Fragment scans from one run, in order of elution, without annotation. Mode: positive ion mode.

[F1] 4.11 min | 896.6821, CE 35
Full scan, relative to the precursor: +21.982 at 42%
m/z & I(rel) \\
95.0856 & 0.84 \\
97.1013 & 0.48 \\
107.0856 & 0.47 \\
109.1014 & 1.00 \\
119.0857 & 0.61 \\
151.1119 & 0.76 \\
163.1111 & 0.44 \\
193.8833 & 0.47 \\
212.8885 & 0.53 \\
227.1288 & 0.71 \\
230.9328 & 0.47 \\
261.0444 & 0.47 \\
277.2167 & 0.78 \\
288.8434 & 0.44 \\
293.2115 & 0.63 \\
313.2751 & 0.54 \\
389.3094 & 0.50 \\
405.3809 & 0.58 \\
493.3921 & 0.83 \\
518.9783 & 0.53 \\
531.4048 & 0.70 \\
657.5920 & 0.68 \\

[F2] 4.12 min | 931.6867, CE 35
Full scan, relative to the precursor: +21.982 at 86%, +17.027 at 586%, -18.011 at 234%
m/z & I(rel) \\
397.1766 & 0.08 \\
405.0418 & 0.06 \\
528.4592 & 0.06 \\
553.5699 & 0.07 \\
816.0696 & 0.05 \\
844.8015 & 0.06 \\
931.6826 & 1.00 \\

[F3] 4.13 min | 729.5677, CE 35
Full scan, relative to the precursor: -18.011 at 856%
m/z & I(rel) \\
87.0446 & 0.48 \\
89.0602 & 1.00 \\
133.0865 & 0.65 \\
138.9086 & 0.38 \\
144.0897 & 0.47 \\
347.7322 & 0.42 \\
580.8631 & 0.51 \\

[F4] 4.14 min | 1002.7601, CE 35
m/z & I(rel) \\
98.9088 & 0.42 \\
128.0632 & 0.44 \\
129.9257 & 0.65 \\
159.9398 & 0.59 \\
197.1184 & 0.50 \\
212.8625 & 0.54 \\
262.1716 & 0.59 \\
277.2172 & 0.86 \\
289.1791 & 0.60 \\
293.2120 & 1.00 \\
413.1101 & 0.67 \\
629.4819 & 0.71 \\
720.4797 & 0.95 \\
758.8826 & 0.71 \\
831.5916 & 0.68 \\

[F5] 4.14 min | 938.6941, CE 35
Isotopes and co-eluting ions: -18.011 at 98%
m/z & I(rel) \\
95.0858 & 0.17 \\
108.0828 & 0.11 \\
119.0614 & 0.12 \\
124.0521 & 0.16 \\
170.1041 & 0.13 \\
213.8332 & 0.15 \\
262.0600 & 0.17 \\
342.6581 & 0.20 \\
474.7547 & 0.18 \\
516.3844 & 0.18 \\
556.7839 & 0.18 \\
580.2214 & 0.20 \\
589.6227 & 0.19 \\
660.4327 & 0.18 \\
938.6801 & 1.00 \\

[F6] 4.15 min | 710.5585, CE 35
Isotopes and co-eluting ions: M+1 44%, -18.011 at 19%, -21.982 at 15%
m/z & I(rel) \\
83.0863 & 0.44 \\
87.0447 & 0.47 \\
89.0604 & 1.00 \\
97.1018 & 0.42 \\
133.0871 & 0.64 \\
169.1384 & 0.43 \\
241.7341 & 0.37 \\
307.0285 & 0.43 \\
332.7860 & 0.36 \\
339.2920 & 0.69 \\
341.3074 & 0.66 \\
366.8372 & 0.38 \\
407.1363 & 0.36 \\
409.2610 & 0.50 \\
411.9118 & 0.41 \\
412.1912 & 0.43 \\
427.2591 & 0.51 \\
493.3926 & 0.53 \\
536.6346 & 0.40 \\
629.4843 & 0.56 \\
675.5259 & 0.40 \\
710.5630 & 0.89 \\

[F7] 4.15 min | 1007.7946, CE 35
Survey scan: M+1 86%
m/z & I(rel) \\
107.0857 & 0.43 \\
172.9931 & 0.63 \\
333.2861 & 0.71 \\
493.7030 & 0.70 \\
744.3948 & 0.87 \\
827.0439 & 1.00 \\
867.1838 & 0.75 \\
887.1694 & 0.68 \\

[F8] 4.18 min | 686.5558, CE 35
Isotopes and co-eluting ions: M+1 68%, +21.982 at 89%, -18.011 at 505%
m/z & I(rel) \\
89.0597 & 0.93 \\
95.0854 & 0.43 \\
103.0391 & 1.00 \\
133.0861 & 0.69 \\
177.1127 & 0.53 \\
190.8543 & 0.38 \\
227.1287 & 0.47 \\
241.2155 & 0.50 \\
304.0680 & 0.33 \\
325.7750 & 0.29 \\
334.9336 & 0.37 \\
339.2894 & 0.66 \\
341.3056 & 0.74 \\
365.9889 & 0.30 \\
366.4485 & 0.36 \\
395.1430 & 0.34 \\
425.0848 & 0.32 \\
493.3913 & 0.36 \\
495.4060 & 0.40 \\
633.5117 & 0.61 \\

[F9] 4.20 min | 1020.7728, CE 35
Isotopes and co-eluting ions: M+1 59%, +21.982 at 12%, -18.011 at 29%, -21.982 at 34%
m/z & I(rel) \\
105.0700 & 0.39 \\
107.0854 & 0.54 \\
109.1014 & 0.44 \\
119.0855 & 0.44 \\
121.1012 & 0.36 \\
133.1012 & 0.46 \\
211.8687 & 0.35 \\
230.2564 & 0.43 \\
261.2203 & 0.61 \\
262.9837 & 0.40 \\
267.2527 & 0.36 \\
277.2171 & 0.55 \\
293.2133 & 0.59 \\
293.8084 & 0.38 \\
442.3827 & 0.38 \\
454.0688 & 0.41 \\
581.6813 & 0.36 \\
631.8882 & 0.39 \\
698.6582 & 0.36 \\
916.5771 & 0.52 \\
998.3802 & 0.43 \\
1020.7643 & 1.00 \\

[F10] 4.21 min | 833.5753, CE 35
m/z & I(rel) \\
89.0597 & 0.83 \\
93.0700 & 0.37 \\
99.8624 & 0.29 \\
107.0854 & 0.49 \\
133.0861 & 0.55 \\
175.9996 & 0.48 \\
307.6952 & 0.66 \\
355.1758 & 0.58 \\
458.9939 & 0.82 \\
577.3752 & 0.89 \\
661.4667 & 1.00 \\
736.7073 & 0.62 \\

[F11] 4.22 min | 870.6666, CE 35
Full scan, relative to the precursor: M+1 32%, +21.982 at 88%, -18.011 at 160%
m/z & I(rel) \\
91.0542 & 0.58 \\
93.0701 & 0.50 \\
95.0487 & 0.40 \\
95.0856 & 1.00 \\
99.0800 & 0.55 \\
100.0174 & 0.47 \\
105.0699 & 0.62 \\
109.1013 & 0.82 \\
121.1015 & 0.72 \\
128.9483 & 0.75 \\
131.0860 & 0.88 \\
269.9940 & 0.78 \\
332.7237 & 0.93 \\
365.8003 & 0.89 \\
440.8420 & 0.86 \\
558.6718 & 0.90 \\
647.4867 & 0.91 \\
767.4852 & 0.92 \\

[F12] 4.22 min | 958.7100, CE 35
m/z & I(rel) \\
98.9241 & 0.02 \\
99.0391 & 0.02 \\
102.1323 & 0.02 \\
105.0699 & 0.02 \\
109.0652 & 0.02 \\
128.0780 & 0.02 \\
134.8640 & 0.02 \\
135.0228 & 0.03 \\
150.8258 & 0.03 \\
163.0719 & 0.03 \\
189.7882 & 0.03 \\
277.2168 & 0.04 \\
293.2108 & 0.05 \\
308.8710 & 0.03 \\
613.4924 & 0.04 \\
627.4603 & 0.06 \\
645.3856 & 0.04 \\
749.3866 & 0.04 \\
759.1787 & 0.04 \\
768.4221 & 0.05 \\
940.7217 & 0.05 \\
958.7056 & 1.00 \\

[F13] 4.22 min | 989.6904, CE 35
m/z & I(rel) \\
98.0501 & 0.08 \\
104.0384 & 0.08 \\
111.1338 & 0.08 \\
133.0859 & 0.09 \\
135.0806 & 0.11 \\
227.2010 & 0.16 \\
268.9283 & 0.14 \\
293.2116 & 0.15 \\
343.6845 & 0.14 \\
434.4769 & 0.14 \\
462.3603 & 0.15 \\
627.4624 & 0.17 \\
628.4680 & 0.18 \\
761.5791 & 0.14 \\
989.6964 & 1.00 \\

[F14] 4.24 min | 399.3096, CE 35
m/z & I(rel) \\
63.9053 & 0.05 \\
71.0856 & 0.07 \\
103.8843 & 0.04 \\
153.1490 & 0.04 \\
158.9084 & 0.05 \\
399.3097 & 1.00 \\

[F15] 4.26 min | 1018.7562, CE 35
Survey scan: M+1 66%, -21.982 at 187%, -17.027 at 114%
m/z & I(rel) \\
107.0859 & 0.14 \\
109.1010 & 0.13 \\
120.8536 & 0.12 \\
121.1457 & 0.11 \\
129.1560 & 0.13 \\
148.1825 & 0.16 \\
155.8101 & 0.15 \\
186.0869 & 0.16 \\
468.5442 & 0.18 \\
488.1772 & 0.16 \\
518.8188 & 0.19 \\
580.7633 & 0.18 \\
604.8479 & 0.19 \\
1008.9054 & 0.24 \\
1018.7468 & 1.00 \\

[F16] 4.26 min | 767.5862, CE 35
m/z & I(rel) \\
93.0700 & 0.54 \\
95.0806 & 0.52 \\
95.8835 & 0.55 \\
98.9115 & 0.58 \\
102.9621 & 0.59 \\
105.9506 & 0.59 \\
123.1587 & 0.64 \\
128.8320 & 0.72 \\
173.0970 & 0.88 \\
204.8505 & 0.83 \\
235.9505 & 0.93 \\
369.6515 & 1.00 \\
550.2133 & 0.91 \\

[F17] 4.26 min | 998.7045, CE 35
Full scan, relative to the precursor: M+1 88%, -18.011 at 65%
m/z & I(rel) \\
109.1013 & 0.13 \\
123.1232 & 0.05 \\
135.1172 & 0.06 \\
237.1477 & 0.06 \\
277.2170 & 0.12 \\
293.2132 & 0.12 \\
307.1266 & 0.06 \\
311.2596 & 0.08 \\
313.2752 & 0.09 \\
356.9054 & 0.07 \\
359.9996 & 0.08 \\
423.2735 & 0.07 \\
428.3068 & 0.07 \\
527.5421 & 0.07 \\
589.4841 & 0.08 \\
615.4971 & 0.10 \\
761.2419 & 0.07 \\
822.5198 & 0.16 \\
892.5951 & 0.11 \\
908.7943 & 0.07 \\
910.6092 & 0.16 \\
998.7017 & 1.00 \\

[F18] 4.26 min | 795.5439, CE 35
m/z & I(rel) \\
93.0698 & 0.03 \\
97.1012 & 0.05 \\
103.1236 & 0.04 \\
129.1673 & 0.04 \\
162.8308 & 0.05 \\
168.1089 & 0.05 \\
170.1178 & 0.08 \\
220.2779 & 0.05 \\
250.1021 & 0.06 \\
269.9539 & 0.06 \\
275.2013 & 0.06 \\
276.1546 & 0.06 \\
293.2119 & 0.05 \\
348.1220 & 0.07 \\
466.3630 & 0.11 \\
588.4735 & 0.08 \\
718.5554 & 0.07 \\
746.8005 & 0.07 \\
795.5461 & 1.00 \\

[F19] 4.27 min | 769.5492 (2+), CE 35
m/z & I(rel) \\
133.0860 & 0.98 \\
138.6411 & 0.11 \\
155.1722 & 0.11 \\
173.4554 & 1.00 \\
173.4651 & 0.89 \\
177.1125 & 0.32 \\
194.0856 & 0.12 \\
221.1385 & 0.21 \\
321.0566 & 0.14 \\
391.5633 & 0.12 \\
439.3441 & 0.14 \\
539.7655 & 0.14 \\
663.0735 & 0.15 \\
1017.7416 & 0.13 \\
1118.7212 & 0.15 \\
1136.6932 & 0.16 \\
1257.9067 & 0.16 \\

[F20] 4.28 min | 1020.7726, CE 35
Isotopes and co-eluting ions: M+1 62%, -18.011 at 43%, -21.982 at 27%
m/z & I(rel) \\
102.0790 & 0.25 \\
107.0857 & 0.55 \\
109.1012 & 0.54 \\
117.0969 & 0.28 \\
119.0858 & 0.49 \\
121.1014 & 0.62 \\
131.0858 & 0.69 \\
135.1171 & 0.39 \\
143.0861 & 0.37 \\
143.8672 & 0.34 \\
145.1012 & 0.47 \\
168.1758 & 0.44 \\
169.1424 & 0.37 \\
184.1554 & 0.39 \\
463.7636 & 0.50 \\
613.4855 & 0.96 \\
615.4989 & 0.48 \\
697.2426 & 0.50 \\
808.8147 & 0.46 \\
1020.7639 & 1.00 \\

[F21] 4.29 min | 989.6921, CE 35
m/z & I(rel) \\
110.1480 & 0.07 \\
115.0045 & 0.07 \\
148.8953 & 0.09 \\
206.1743 & 0.10 \\
267.1965 & 0.11 \\
321.2008 & 0.12 \\
495.5681 & 0.11 \\
512.5180 & 0.12 \\
908.7066 & 0.15 \\
989.6988 & 1.00 \\

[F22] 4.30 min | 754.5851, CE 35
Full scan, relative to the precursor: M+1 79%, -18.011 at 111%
m/z & I(rel) \\
89.0598 & 0.63 \\
95.0856 & 0.40 \\
98.8849 & 0.27 \\
99.0239 & 0.28 \\
101.0156 & 0.26 \\
136.9802 & 0.37 \\
194.2080 & 0.45 \\
224.9045 & 0.50 \\
238.0483 & 0.47 \\
293.2104 & 1.00 \\
435.7149 & 0.57 \\
480.6736 & 0.59 \\
605.4772 & 0.78 \\
609.6848 & 0.60 \\
721.9111 & 0.57 \\

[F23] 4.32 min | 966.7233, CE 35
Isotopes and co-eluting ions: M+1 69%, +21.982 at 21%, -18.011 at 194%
m/z & I(rel) \\
105.0700 & 0.47 \\
107.0858 & 0.51 \\
109.1012 & 0.70 \\
116.0575 & 0.26 \\
121.1015 & 0.45 \\
129.0012 & 0.27 \\
133.0861 & 0.61 \\
175.1124 & 0.46 \\
181.0912 & 0.39 \\
231.9043 & 0.35 \\
270.1776 & 0.36 \\
275.2013 & 0.87 \\
277.2150 & 0.51 \\
293.2121 & 1.00 \\
587.4660 & 0.58 \\
603.4597 & 0.64 \\
605.4807 & 0.65 \\

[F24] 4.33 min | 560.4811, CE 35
m/z & I(rel) \\
243.2526 & 0.71 \\
267.2856 & 0.71 \\
313.2754 & 1.00 \\
319.0482 & 0.96 \\

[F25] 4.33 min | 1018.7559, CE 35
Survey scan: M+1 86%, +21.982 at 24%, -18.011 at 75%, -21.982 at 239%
m/z & I(rel) \\
106.8475 & 0.11 \\
158.9518 & 0.12 \\
172.9694 & 0.14 \\
293.2134 & 0.19 \\
323.8915 & 0.17 \\
337.0211 & 0.17 \\
404.0890 & 0.15 \\
412.0130 & 0.15 \\
415.2660 & 0.16 \\
1018.7475 & 1.00 \\

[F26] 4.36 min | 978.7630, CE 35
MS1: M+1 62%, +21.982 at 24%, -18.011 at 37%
m/z & I(rel) \\
107.0857 & 0.37 \\
109.1014 & 0.69 \\
119.0857 & 0.43 \\
127.8456 & 0.33 \\
133.1009 & 0.43 \\
147.1171 & 0.59 \\
155.1808 & 0.39 \\
188.1512 & 0.40 \\
230.2672 & 0.48 \\
275.2016 & 0.65 \\
277.2166 & 0.50 \\
293.2120 & 1.00 \\
294.2151 & 0.80 \\
351.9472 & 0.47 \\
383.9074 & 0.47 \\
427.1928 & 0.52 \\
613.4858 & 0.86 \\
616.5029 & 0.70 \\
667.4561 & 0.52 \\
891.5983 & 0.58 \\

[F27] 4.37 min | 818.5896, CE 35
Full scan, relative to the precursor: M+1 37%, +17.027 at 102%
m/z & I(rel) \\
125.0000 & 0.06 \\
184.0737 & 1.00 \\
293.2116 & 0.06 \\
784.5895 & 0.07 \\
818.5961 & 0.25 \\

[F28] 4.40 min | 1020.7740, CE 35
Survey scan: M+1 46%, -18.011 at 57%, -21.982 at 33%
m/z & I(rel) \\
102.9393 & 0.56 \\
103.1362 & 0.55 \\
105.0701 & 0.60 \\
114.0046 & 0.56 \\
133.1015 & 0.72 \\
137.1320 & 0.82 \\
155.9330 & 0.79 \\
192.9774 & 0.71 \\
220.8024 & 0.76 \\
298.1822 & 0.86 \\
377.7388 & 0.98 \\
557.4465 & 1.00 \\
641.7562 & 0.88 \\
649.7834 & 0.99 \\

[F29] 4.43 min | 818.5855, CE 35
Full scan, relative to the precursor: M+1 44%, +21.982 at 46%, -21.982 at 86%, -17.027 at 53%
m/z & I(rel) \\
109.1013 & 0.05 \\
125.0002 & 0.06 \\
133.0861 & 0.07 \\
184.0737 & 1.00 \\
227.1275 & 0.06 \\
244.9855 & 0.05 \\
271.1571 & 0.05 \\
273.1101 & 0.06 \\
276.9558 & 0.05 \\
277.2163 & 0.07 \\
293.2123 & 0.11 \\
309.7618 & 0.05 \\
493.3883 & 0.07 \\
704.9976 & 0.05 \\
730.5002 & 0.05 \\
784.5944 & 0.09 \\
789.9406 & 0.07 \\
818.5937 & 0.80 \\

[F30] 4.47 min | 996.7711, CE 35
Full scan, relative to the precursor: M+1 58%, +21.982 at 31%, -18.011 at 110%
m/z & I(rel) \\
107.0857 & 0.49 \\
109.1014 & 1.00 \\
121.1013 & 0.83 \\
135.1170 & 0.50 \\
153.9257 & 0.43 \\
172.1497 & 0.46 \\
215.9789 & 0.49 \\
218.0871 & 0.47 \\
227.1279 & 0.45 \\
242.0673 & 0.51 \\
275.2021 & 0.73 \\
277.2177 & 0.65 \\
277.7231 & 0.45 \\
293.2123 & 0.66 \\
313.2759 & 0.64 \\
349.2402 & 0.54 \\
439.3445 & 0.47 \\
484.0394 & 0.55 \\
533.4224 & 0.80 \\
615.4982 & 0.79 \\
649.5086 & 0.66 \\
671.7725 & 0.64 \\

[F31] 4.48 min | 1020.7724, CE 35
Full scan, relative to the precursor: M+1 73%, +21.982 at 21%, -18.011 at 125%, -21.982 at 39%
m/z & I(rel) \\
100.9826 & 0.35 \\
105.0698 & 0.59 \\
107.9545 & 0.38 \\
108.1270 & 0.33 \\
109.1012 & 0.54 \\
126.9757 & 0.43 \\
145.1014 & 0.66 \\
149.1219 & 0.51 \\
161.9650 & 0.44 \\
192.2399 & 0.66 \\
224.8916 & 0.68 \\
232.2799 & 0.54 \\
243.2102 & 0.71 \\
277.2163 & 0.61 \\
293.2116 & 1.00 \\
304.0858 & 0.67 \\
349.7773 & 0.67 \\
493.0598 & 0.62 \\
640.1620 & 0.69 \\
804.9572 & 0.78 \\
1020.7814 & 0.89 \\

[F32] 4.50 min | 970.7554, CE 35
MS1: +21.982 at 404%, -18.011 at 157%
m/z & I(rel) \\
97.1014 & 0.37 \\
102.1107 & 0.31 \\
109.1013 & 0.97 \\
110.0128 & 0.33 \\
111.0801 & 0.37 \\
133.1016 & 0.39 \\
151.8743 & 0.44 \\
161.9110 & 0.52 \\
197.1157 & 0.47 \\
221.8153 & 0.50 \\
257.9161 & 0.57 \\
293.2123 & 0.58 \\
313.2740 & 1.00 \\
321.8203 & 0.61 \\
467.3755 & 0.81 \\
589.4852 & 0.82 \\

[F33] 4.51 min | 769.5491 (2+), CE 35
m/z & I(rel) \\
133.0860 & 0.62 \\
146.5898 & 0.13 \\
173.4546 & 0.63 \\
173.4642 & 1.00 \\
177.1125 & 0.37 \\
183.1400 & 0.13 \\
189.6998 & 0.13 \\
195.5246 & 0.12 \\
207.6390 & 0.13 \\
221.1387 & 0.23 \\
230.1028 & 0.13 \\
307.4701 & 0.14 \\
331.4370 & 0.16 \\
353.2175 & 0.14 \\
361.1540 & 0.13 \\
377.2389 & 0.14 \\
481.3535 & 0.14 \\
482.3574 & 0.17 \\
484.2119 & 0.15 \\
716.5534 & 0.16 \\
876.8064 & 0.13 \\
1025.4902 & 0.15 \\

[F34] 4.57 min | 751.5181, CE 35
m/z & I(rel) \\
85.0916 & 0.02 \\
89.0488 & 0.03 \\
103.9259 & 0.02 \\
161.8882 & 0.04 \\
182.1920 & 0.05 \\
184.0737 & 0.05 \\
196.9154 & 0.04 \\
251.8077 & 0.04 \\
491.2591 & 0.05 \\
521.5182 & 0.05 \\
550.6648 & 0.05 \\
590.6530 & 0.06 \\
667.5216 & 0.04 \\
751.5197 & 1.00 \\

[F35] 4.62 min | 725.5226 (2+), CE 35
m/z & I(rel) \\
133.0860 & 0.16 \\
138.5397 & 0.07 \\
142.1440 & 0.05 \\
149.3717 & 0.05 \\
161.6787 & 0.06 \\
165.5752 & 0.06 \\
173.4599 & 1.00 \\
177.1128 & 0.06 \\
182.0299 & 0.06 \\
190.6221 & 0.07 \\
195.4328 & 0.07 \\
258.4266 & 0.06 \\
261.6754 & 0.08 \\
275.3701 & 0.06 \\
286.0883 & 0.07 \\
311.1421 & 0.07 \\
424.6477 & 0.09 \\

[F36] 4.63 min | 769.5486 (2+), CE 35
m/z & I(rel) \\
133.0862 & 0.49 \\
135.4867 & 0.15 \\
140.1207 & 0.17 \\
140.1572 & 0.15 \\
147.3398 & 0.31 \\
147.3506 & 0.32 \\
147.3599 & 0.63 \\
147.3703 & 0.20 \\
147.3801 & 0.22 \\
147.3890 & 0.20 \\
154.2043 & 0.22 \\
173.4543 & 0.44 \\
173.4637 & 1.00 \\
202.4897 & 0.17 \\
282.1703 & 0.21 \\
421.8662 & 0.20 \\
638.2976 & 0.19 \\
723.6144 & 0.22 \\
931.3046 & 0.22 \\
959.4632 & 0.25 \\
1127.2826 & 0.22 \\
1127.4429 & 0.22 \\

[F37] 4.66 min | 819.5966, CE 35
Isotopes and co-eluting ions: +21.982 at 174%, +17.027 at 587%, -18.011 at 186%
m/z & I(rel) \\
89.0597 & 0.04 \\
103.0699 & 0.04 \\
123.9201 & 0.05 \\
128.1191 & 0.05 \\
131.8792 & 0.05 \\
146.9445 & 0.05 \\
184.0738 & 0.36 \\
273.0381 & 0.07 \\
314.2445 & 0.08 \\
464.1163 & 0.08 \\
572.2480 & 0.07 \\
700.8173 & 0.08 \\
785.5914 & 0.07 \\
801.5823 & 0.10 \\
819.5977 & 1.00 \\

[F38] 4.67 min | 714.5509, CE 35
m/z & I(rel) \\
89.0602 & 0.94 \\
95.0861 & 0.97 \\
116.0374 & 0.83 \\
133.0869 & 1.00 \\
388.9443 & 0.83 \\
458.0877 & 0.98 \\
661.5469 & 0.93 \\
667.1970 & 0.92 \\

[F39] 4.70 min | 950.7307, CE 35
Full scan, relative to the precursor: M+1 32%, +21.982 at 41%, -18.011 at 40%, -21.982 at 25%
m/z & I(rel) \\
95.0857 & 0.64 \\
107.0857 & 0.44 \\
109.1012 & 0.77 \\
179.1434 & 0.50 \\
247.2060 & 0.41 \\
257.1913 & 0.42 \\
275.2013 & 0.92 \\
277.2166 & 1.00 \\
293.2123 & 0.97 \\
299.0023 & 0.44 \\
325.2375 & 0.50 \\
504.8840 & 0.48 \\
510.5677 & 0.46 \\
519.4396 & 0.54 \\
535.2998 & 0.53 \\
566.3564 & 0.45 \\
587.4659 & 0.86 \\
603.4620 & 0.65 \\
879.6730 & 0.69 \\
897.6819 & 0.75 \\
944.7592 & 0.58 \\
948.7397 & 0.50 \\

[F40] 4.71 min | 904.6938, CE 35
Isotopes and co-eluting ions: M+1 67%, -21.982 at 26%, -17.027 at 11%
m/z & I(rel) \\
95.0493 & 0.54 \\
95.0859 & 0.52 \\
107.0857 & 0.44 \\
109.1013 & 0.46 \\
163.8516 & 0.50 \\
194.9071 & 0.56 \\
261.1650 & 0.62 \\
277.2163 & 1.00 \\
290.2230 & 0.66 \\
293.2121 & 0.85 \\
298.7392 & 0.58 \\
320.6655 & 0.56 \\
339.2905 & 0.57 \\
374.3361 & 0.59 \\
376.0600 & 0.61 \\
389.6974 & 0.58 \\
428.3234 & 0.69 \\
525.8481 & 0.59 \\
561.4520 & 0.72 \\
573.8251 & 0.71 \\
596.1505 & 0.68 \\
816.8564 & 0.84 \\

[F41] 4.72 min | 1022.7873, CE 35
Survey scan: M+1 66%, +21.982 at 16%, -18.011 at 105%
m/z & I(rel) \\
105.0701 & 0.67 \\
107.0857 & 0.58 \\
109.1013 & 1.00 \\
119.0855 & 0.32 \\
121.1013 & 0.60 \\
133.1013 & 0.54 \\
145.1014 & 0.42 \\
151.1123 & 0.42 \\
159.1919 & 0.35 \\
161.8182 & 0.34 \\
173.8750 & 0.37 \\
194.1453 & 0.33 \\
227.1280 & 0.56 \\
232.8324 & 0.41 \\
277.2173 & 0.71 \\
293.2125 & 0.95 \\
364.7769 & 0.44 \\
471.3534 & 0.40 \\
491.3759 & 0.62 \\
613.4854 & 0.58 \\
615.5015 & 1.00 \\
629.4810 & 0.53 \\

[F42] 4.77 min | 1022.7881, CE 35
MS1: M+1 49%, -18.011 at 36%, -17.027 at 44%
m/z & I(rel) \\
105.0701 & 0.46 \\
107.0856 & 0.70 \\
109.1013 & 1.00 \\
119.0856 & 0.95 \\
121.1014 & 0.68 \\
123.1168 & 0.39 \\
131.0857 & 0.79 \\
133.1014 & 0.52 \\
135.1168 & 0.83 \\
147.1172 & 0.41 \\
149.1326 & 0.38 \\
151.1118 & 0.46 \\
173.1177 & 0.49 \\
261.2220 & 0.61 \\
277.2164 & 0.98 \\
293.2112 & 0.51 \\
597.4942 & 0.37 \\
613.4891 & 0.69 \\
615.5016 & 0.74 \\
631.4933 & 0.54 \\
770.1111 & 0.37 \\
891.7085 & 0.48 \\

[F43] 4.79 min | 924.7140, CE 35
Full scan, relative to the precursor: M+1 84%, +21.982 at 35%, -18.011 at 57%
m/z & I(rel) \\
95.0492 & 0.48 \\
95.0856 & 1.00 \\
107.0857 & 0.55 \\
109.1012 & 0.96 \\
121.1012 & 0.51 \\
133.0860 & 0.55 \\
133.1014 & 0.57 \\
149.1331 & 0.43 \\
163.1122 & 0.43 \\
277.2169 & 0.61 \\
293.2120 & 0.92 \\
313.2750 & 0.51 \\
339.2904 & 0.56 \\
545.4582 & 0.43 \\
561.4526 & 0.76 \\
575.4321 & 0.51 \\
577.4466 & 0.40 \\
599.4292 & 0.43 \\
629.4812 & 0.42 \\
853.6597 & 0.53 \\
870.3511 & 0.40 \\
906.7047 & 0.61 \\

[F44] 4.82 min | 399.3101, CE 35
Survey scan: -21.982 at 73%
m/z & I(rel) \\
72.9865 & 0.01 \\
101.0599 & 0.01 \\
129.0549 & 0.02 \\
174.7828 & 0.01 \\
257.7345 & 0.01 \\
276.3116 & 0.01 \\
278.9632 & 0.02 \\
315.2831 & 0.01 \\
335.8242 & 0.01 \\
345.8080 & 0.01 \\
399.3095 & 1.00 \\

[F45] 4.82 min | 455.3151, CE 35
m/z & I(rel) \\
97.0914 & 0.13 \\
149.8659 & 0.13 \\
219.1130 & 0.16 \\
301.6816 & 0.14 \\
324.9744 & 0.13 \\
336.8974 & 0.13 \\
354.1161 & 0.14 \\
455.3144 & 1.00 \\

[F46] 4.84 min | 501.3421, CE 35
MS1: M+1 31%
m/z & I(rel) \\
117.9904 & 0.04 \\
191.0376 & 0.05 \\
319.1362 & 0.08 \\
355.3740 & 0.05 \\
380.9366 & 0.04 \\
501.3412 & 1.00 \\

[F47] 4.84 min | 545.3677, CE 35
m/z & I(rel) \\
105.1082 & 0.03 \\
192.9989 & 0.04 \\
227.0152 & 0.04 \\
433.7704 & 0.05 \\
507.9414 & 0.04 \\
545.3669 & 1.00 \\

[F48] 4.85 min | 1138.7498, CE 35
m/z & I(rel) \\
149.0303 & 0.40 \\
163.1117 & 0.73 \\
219.1746 & 1.00 \\
355.2903 & 0.56 \\
439.4684 & 0.56 \\
563.2279 & 0.99 \\
574.0152 & 0.53 \\
619.2921 & 0.95 \\
632.1171 & 0.59 \\
646.7703 & 0.64 \\
675.3518 & 0.98 \\
729.2909 & 0.98 \\
731.4171 & 0.71 \\
777.7991 & 0.57 \\

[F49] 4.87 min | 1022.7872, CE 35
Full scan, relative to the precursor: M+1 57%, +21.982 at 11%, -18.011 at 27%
m/z & I(rel) \\
105.0700 & 1.00 \\
107.0856 & 0.59 \\
109.1013 & 0.87 \\
121.1015 & 0.73 \\
131.0857 & 0.79 \\
133.1013 & 0.57 \\
135.1171 & 0.94 \\
145.1015 & 0.49 \\
220.2197 & 0.52 \\
261.2219 & 0.65 \\
277.2161 & 0.67 \\
358.2257 & 0.51 \\
489.3633 & 0.54 \\
515.0935 & 0.51 \\
530.3931 & 0.70 \\
557.9269 & 0.53 \\
596.4122 & 0.57 \\
785.5944 & 0.57 \\
892.7120 & 0.52 \\
907.6906 & 0.49 \\
935.6172 & 0.94 \\
1001.7328 & 0.68 \\

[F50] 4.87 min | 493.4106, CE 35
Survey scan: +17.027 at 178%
m/z & I(rel) \\
81.0700 & 0.65 \\
89.0598 & 1.00 \\
93.0699 & 0.34 \\
95.0857 & 0.58 \\
109.1014 & 0.58 \\
133.0860 & 0.41 \\
159.1026 & 0.34 \\
208.8362 & 0.34 \\
291.0255 & 0.40 \\
291.1907 & 0.38 \\
294.1349 & 0.35 \\
307.6678 & 0.30 \\

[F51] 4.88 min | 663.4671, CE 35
m/z & I(rel) \\
189.7703 & 0.01 \\
261.1756 & 0.02 \\
263.9099 & 0.02 \\
327.0801 & 0.04 \\
373.8306 & 0.02 \\
376.7209 & 0.02 \\
383.1439 & 0.04 \\
401.0186 & 0.02 \\
439.2069 & 0.07 \\
495.2691 & 0.10 \\
551.3322 & 0.04 \\
607.3952 & 0.07 \\
663.4698 & 1.00 \\

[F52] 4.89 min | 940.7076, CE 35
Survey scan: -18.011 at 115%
m/z & I(rel) \\
95.0855 & 1.00 \\
97.0795 & 0.39 \\
104.0829 & 0.36 \\
109.1012 & 0.40 \\
136.8507 & 0.59 \\
143.8199 & 0.51 \\
146.8083 & 0.51 \\
169.9601 & 0.66 \\
175.1490 & 0.52 \\
414.7202 & 0.59 \\
462.9470 & 0.58 \\
591.4575 & 0.70 \\
655.8521 & 0.72 \\
671.4823 & 0.68 \\
690.7358 & 0.57 \\
695.9243 & 0.65 \\
726.9194 & 0.62 \\
867.9800 & 0.65 \\

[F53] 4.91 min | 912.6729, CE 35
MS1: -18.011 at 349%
m/z & I(rel) \\
93.0701 & 0.09 \\
95.0857 & 0.18 \\
97.1015 & 0.10 \\
107.0857 & 0.15 \\
109.1012 & 0.18 \\
112.1312 & 0.08 \\
128.9273 & 0.07 \\
133.1017 & 0.10 \\
143.8372 & 0.10 \\
152.0088 & 0.10 \\
153.8123 & 0.10 \\
163.1130 & 0.12 \\
285.1263 & 0.12 \\
473.1596 & 0.11 \\
493.3928 & 0.18 \\
509.3830 & 0.12 \\
586.1889 & 0.12 \\
627.6479 & 0.12 \\
689.3215 & 0.13 \\
698.4744 & 0.12 \\
877.1139 & 0.13 \\
912.6602 & 1.00 \\

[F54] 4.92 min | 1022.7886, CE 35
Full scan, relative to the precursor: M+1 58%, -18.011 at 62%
m/z & I(rel) \\
105.0702 & 0.45 \\
109.1013 & 0.84 \\
121.1013 & 0.63 \\
123.1171 & 0.52 \\
133.1011 & 0.56 \\
151.1116 & 0.52 \\
196.9369 & 0.58 \\
240.9973 & 0.60 \\
275.2006 & 0.62 \\
276.9390 & 0.60 \\
277.2175 & 0.92 \\
293.2112 & 0.71 \\
311.3771 & 0.88 \\
314.7290 & 0.63 \\
550.8521 & 0.76 \\
630.4818 & 0.75 \\
892.7150 & 1.00 \\
965.5798 & 0.78 \\

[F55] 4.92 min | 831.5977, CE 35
m/z & I(rel) \\
95.0855 & 0.04 \\
105.0509 & 0.03 \\
107.0855 & 0.03 \\
109.1013 & 0.05 \\
120.9474 & 0.03 \\
131.0856 & 0.04 \\
200.0744 & 0.05 \\
288.2864 & 0.04 \\
323.3611 & 0.05 \\
427.3239 & 0.04 \\
601.3553 & 0.04 \\
643.4457 & 0.05 \\
743.5047 & 0.06 \\
831.5966 & 1.00 \\

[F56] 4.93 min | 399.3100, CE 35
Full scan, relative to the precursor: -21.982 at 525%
m/z & I(rel) \\
71.0855 & 0.07 \\
76.0217 & 0.05 \\
264.8392 & 0.06 \\
349.7464 & 0.06 \\
399.3097 & 1.00 \\

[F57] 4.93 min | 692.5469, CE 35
m/z & I(rel) \\
87.8927 & 0.14 \\
159.8243 & 0.15 \\
184.0736 & 1.00 \\
259.2229 & 0.17 \\
339.2900 & 0.16 \\
344.2690 & 0.17 \\
618.9324 & 0.17 \\
666.0143 & 0.16 \\

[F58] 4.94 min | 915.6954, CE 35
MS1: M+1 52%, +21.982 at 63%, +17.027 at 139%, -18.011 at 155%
m/z & I(rel) \\
95.0856 & 0.03 \\
97.9821 & 0.03 \\
108.8495 & 0.04 \\
109.0956 & 0.03 \\
115.0500 & 0.04 \\
121.9389 & 0.04 \\
249.9104 & 0.06 \\
272.8562 & 0.06 \\
398.4591 & 0.06 \\
441.5085 & 0.06 \\
446.7204 & 0.07 \\
469.1596 & 0.07 \\
490.0479 & 0.07 \\
552.9379 & 0.06 \\
613.9641 & 0.06 \\
790.0997 & 0.07 \\
797.7605 & 0.07 \\
915.6868 & 1.00 \\

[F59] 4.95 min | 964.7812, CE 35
m/z & I(rel) \\
97.1012 & 0.58 \\
109.1013 & 0.53 \\
121.1014 & 0.73 \\
125.0959 & 0.53 \\
133.0861 & 0.99 \\
135.1168 & 0.82 \\
149.1324 & 0.54 \\
177.1126 & 0.77 \\
277.2160 & 0.94 \\
293.2113 & 0.97 \\
369.4455 & 0.54 \\
383.7815 & 0.58 \\
432.3347 & 0.63 \\
454.2909 & 0.53 \\
462.7653 & 0.57 \\
571.4734 & 0.90 \\
586.6975 & 0.59 \\
589.4844 & 0.84 \\
629.4802 & 0.76 \\
631.4979 & 0.75 \\
729.3331 & 0.60 \\
883.7007 & 1.00 \\

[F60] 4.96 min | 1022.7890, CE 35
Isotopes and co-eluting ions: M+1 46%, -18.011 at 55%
m/z & I(rel) \\
109.1012 & 1.00 \\
112.9380 & 0.58 \\
113.9086 & 0.53 \\
131.0370 & 0.59 \\
228.1335 & 0.87 \\
261.2231 & 0.98 \\
272.3072 & 0.80 \\
313.1989 & 0.81 \\
375.1299 & 0.87 \\
616.5099 & 0.96 \\
787.3643 & 0.92 \\

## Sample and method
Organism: Homo sapiens
MS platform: Obitrap ID-X Tribrid
Clinical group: deceased body donor
Decomposition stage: Fresh
Material: tibial bone
Method: reversed-phase C18, positive ESI, lipidomics
Time: 2-10 days (fresh, pre-placement)
Title: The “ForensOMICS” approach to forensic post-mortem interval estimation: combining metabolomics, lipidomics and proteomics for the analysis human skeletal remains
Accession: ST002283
